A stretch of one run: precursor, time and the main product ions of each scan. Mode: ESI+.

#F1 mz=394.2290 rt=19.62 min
++++ 50-100%: 319.2220 / 375.2931 | +++ 20-50%: 263.1020 / 320.2940 / 348.1541 / 366.2231 / 376.2990 / 377.2190 | ++ 5-20%: 209.1910 / 277.1731 / 281.1381 / 293.2100 / 294.3210 / 335.1971 / 338.2440 / 351.1501 / 365.1481 / 367.2821

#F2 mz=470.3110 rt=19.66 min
++++ 50-100%: 452.2531 | +++ 20-50%: 395.1931 / 453.2241 | ++ 5-20%: 396.1891 / 451.4290 | + 0-5%: 377.2471 / 394.1941 / 434.2540 / 435.2811

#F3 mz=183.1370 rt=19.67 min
++++ 50-100%: 138.0781 / 155.1281 | ++ 5-20%: 70.0261 / 127.0820 / 139.0001 / 156.1391

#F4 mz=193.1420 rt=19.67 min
++++ 50-100%: 175.0251 | +++ 20-50%: 69.9781 / 105.0731 / 165.0901 / 166.1450 | ++ 5-20%: 70.9281 / 133.0551 / 135.1091 / 138.1010 / 151.0311 / 152.0920 / 164.0350 / 175.8221 / 179.1301 | + 0-5%: 81.0090 / 98.0740 / 119.1010 / 189.0700

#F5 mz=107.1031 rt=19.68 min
++++ 50-100%: 79.0671 / 91.1041

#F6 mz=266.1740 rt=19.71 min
++++ 50-100%: 248.0841 | +++ 20-50%: 167.0681 / 195.0421 / 249.0810 | ++ 5-20%: 196.0741 / 213.0441 | + 0-5%: 168.0331 / 185.1281 / 221.1591

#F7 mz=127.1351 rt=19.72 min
++++ 50-100%: 99.0481 | +++ 20-50%: 82.0221 | ++ 5-20%: 70.0481 / 70.9971 / 100.0971 | + 0-5%: 98.1141

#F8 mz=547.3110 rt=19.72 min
++++ 50-100%: 528.3240 / 529.3160 / 530.3661 | +++ 20-50%: 375.2561 / 435.3161 | ++ 5-20%: 209.1831 / 363.2391 / 432.3900 / 459.2640 / 460.3011 / 501.2310 / 502.4351 / 503.3701 / 510.2440 / 511.3251 / 512.2300 / 520.1720 / 531.3911

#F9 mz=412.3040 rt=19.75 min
++++ 50-100%: 337.2691 | +++ 20-50%: 319.3100 | ++ 5-20%: 227.1720 / 338.1841 / 394.2661 | + 0-5%: 213.1901 / 241.2621 / 293.2301 / 295.2151 / 309.2501 / 320.2191

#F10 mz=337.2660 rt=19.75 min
++++ 50-100%: 319.1851 | +++ 20-50%: 208.9980 | ++ 5-20%: 227.1490 / 241.2031 / 281.1721 / 320.1951 | + 0-5%: 211.0130 / 223.2241 / 309.1690

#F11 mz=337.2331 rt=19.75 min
++++ 50-100%: 319.2271 | ++ 5-20%: 187.1751 / 209.0830 / 227.1651 / 255.1611 / 309.3040 / 320.2130 | + 0-5%: 201.1391 / 211.1921 / 213.1191 / 223.1771 / 229.1711 / 237.1110 / 239.1381 / 263.2131 / 281.2380 / 293.1000 / 295.1501

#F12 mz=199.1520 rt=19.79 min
++++ 50-100%: 86.0371 / 136.1451 | +++ 20-50%: 153.1330 / 154.0971 / 171.1441 | ++ 5-20%: 143.1391 / 181.2271 | + 0-5%: 67.8920 / 155.1121 / 157.0111 / 172.0431

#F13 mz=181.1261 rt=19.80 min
++++ 50-100%: 153.1111 | ++ 5-20%: 70.0211 / 113.0260 / 136.1721 | + 0-5%: 67.9500 / 154.1030 / 165.1011

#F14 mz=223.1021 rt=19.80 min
++++ 50-100%: 121.0020 / 178.0601 / 194.1771 | +++ 20-50%: 166.9801 / 179.0561 | ++ 5-20%: 103.0850 / 129.0600 / 139.9870 / 144.1731 / 165.1561 / 176.9930 / 186.9830 / 193.2391 / 195.0981 / 196.0740 / 204.1621 / 221.0180 | + 0-5%: 179.8340

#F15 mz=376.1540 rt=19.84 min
++++ 50-100%: 291.0840 | ++ 5-20%: 263.1161 / 292.0701 / 309.0621

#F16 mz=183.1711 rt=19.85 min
++++ 50-100%: 138.1251 / 155.1671 | ++ 5-20%: 70.0140 / 127.1661 / 139.0891 / 156.0981

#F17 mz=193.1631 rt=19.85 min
++++ 50-100%: 175.1361 | +++ 20-50%: 69.9801 / 105.0391 / 107.1371 / 165.1030 / 166.0561 | ++ 5-20%: 119.0331 / 123.1551 / 133.0721 / 135.0971 / 137.1000 / 149.0861 / 150.1441 / 151.0391 / 152.0661 / 179.0011 | + 0-5%: 174.0760 / 175.9890

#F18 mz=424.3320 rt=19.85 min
++++ 50-100%: 406.2981 | +++ 20-50%: 284.2521 / 338.3270 / 378.2220 / 407.2161 | ++ 5-20%: 187.1511 / 214.2370 / 215.1341 / 216.2331 / 227.1200 / 228.1690 / 322.2771 / 326.2080 / 340.2180 / 368.2381 / 382.3321 / 396.1861 / 397.1411

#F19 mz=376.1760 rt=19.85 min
++++ 50-100%: 291.1060 | ++ 5-20%: 263.0600 / 292.0600 / 309.1081

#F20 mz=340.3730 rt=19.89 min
++++ 50-100%: 102.1121 / 312.1480 / 313.1150 | +++ 20-50%: 255.1201 / 296.3311 / 322.2141 / 323.1960 | ++ 5-20%: 175.1380 / 191.2181 / 201.1580 / 213.1090 / 242.9891 / 257.0871 / 261.1330 / 267.1381 / 295.1190 / 297.3591 / 299.2740

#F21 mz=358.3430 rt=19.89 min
++++ 50-100%: 340.3210 | +++ 20-50%: 341.3201 | ++ 5-20%: 314.3551 | + 0-5%: 342.1690

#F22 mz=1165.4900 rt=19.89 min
++++ 50-100%: 601.3260 / 882.3520 / 1052.4661 | +++ 20-50%: 488.2511 / 565.2031 / 573.3430 / 602.2490 / 883.3171 / 995.4371 / 996.4451 / 1053.5011 | ++ 5-20%: 452.2050 / 537.2961 / 566.2640 / 574.3140 / 771.4100 / 854.3641 / 1147.4890

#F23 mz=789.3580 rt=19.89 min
++++ 50-100%: 601.2980 | +++ 20-50%: 573.3270 / 602.2200 | ++ 5-20%: 574.2241 | + 0-5%: 488.2470 / 583.2101

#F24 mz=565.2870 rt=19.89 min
++++ 50-100%: 452.2261 / 537.2991 | ++ 5-20%: 453.2431 / 538.2100 | + 0-5%: 395.1810 / 547.3701

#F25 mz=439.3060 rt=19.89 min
++++ 50-100%: 421.3401 | +++ 20-50%: 411.3260 | ++ 5-20%: 325.1951 / 403.2860 / 422.2691 | + 0-5%: 311.2281 / 365.1771 / 379.3560 / 381.1831 / 393.2861 / 397.3040 / 404.2121

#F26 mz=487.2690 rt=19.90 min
++++ 50-100%: 214.0961 / 469.3181 | +++ 20-50%: 215.0341 / 451.2740 / 468.2220 | ++ 5-20%: 282.0601 / 342.1780 / 356.0571 / 425.2541 / 441.3371 / 442.1410 / 443.2261 / 450.2361 / 458.2080 / 459.2270 / 470.2780 | + 0-5%: 196.0810 / 444.2141

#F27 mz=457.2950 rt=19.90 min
++++ 50-100%: 439.3051 | +++ 20-50%: 421.2440 | ++ 5-20%: 343.2100 / 403.1991 / 411.2771 / 438.2390 / 440.3501 | + 0-5%: 285.1871 / 287.1671 / 420.3070

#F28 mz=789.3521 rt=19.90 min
++++ 50-100%: 601.3080 | +++ 20-50%: 573.3271 / 602.3580 | ++ 5-20%: 431.2480 / 488.2411 | + 0-5%: 574.3760

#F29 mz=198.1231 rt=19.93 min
++++ 50-100%: 129.0160 / 154.0931 / 180.0491 | +++ 20-50%: 67.9921 / 70.0611 / 110.1471 / 111.1461 / 124.0231 / 126.0681 / 134.1430 / 150.1141 / 163.0391 / 169.0931 / 170.0770 / 171.0141 | ++ 5-20%: 106.0290 / 151.9950 / 168.1400

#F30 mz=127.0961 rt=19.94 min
++++ 50-100%: 82.0481 | +++ 20-50%: 69.9961 | ++ 5-20%: 71.0120 / 98.0521 | + 0-5%: 84.0411 / 86.0750 / 100.1210

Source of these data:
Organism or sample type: Trichophyton erinacei
MS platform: Orbitrap Fusion
Study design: Culture broth extracts of the dermatophyte Trichophyton erinacei type strain were profiled by LC-MS and molecular networking to detect beta-lactam antibiotics. A pure penicillin G standard was run for comparison.
Sample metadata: strain: IMI 101051; extract: HP-20 resin, acetone eluate; medium: Sabouraud dextrose broth; material: culture broth extract
Data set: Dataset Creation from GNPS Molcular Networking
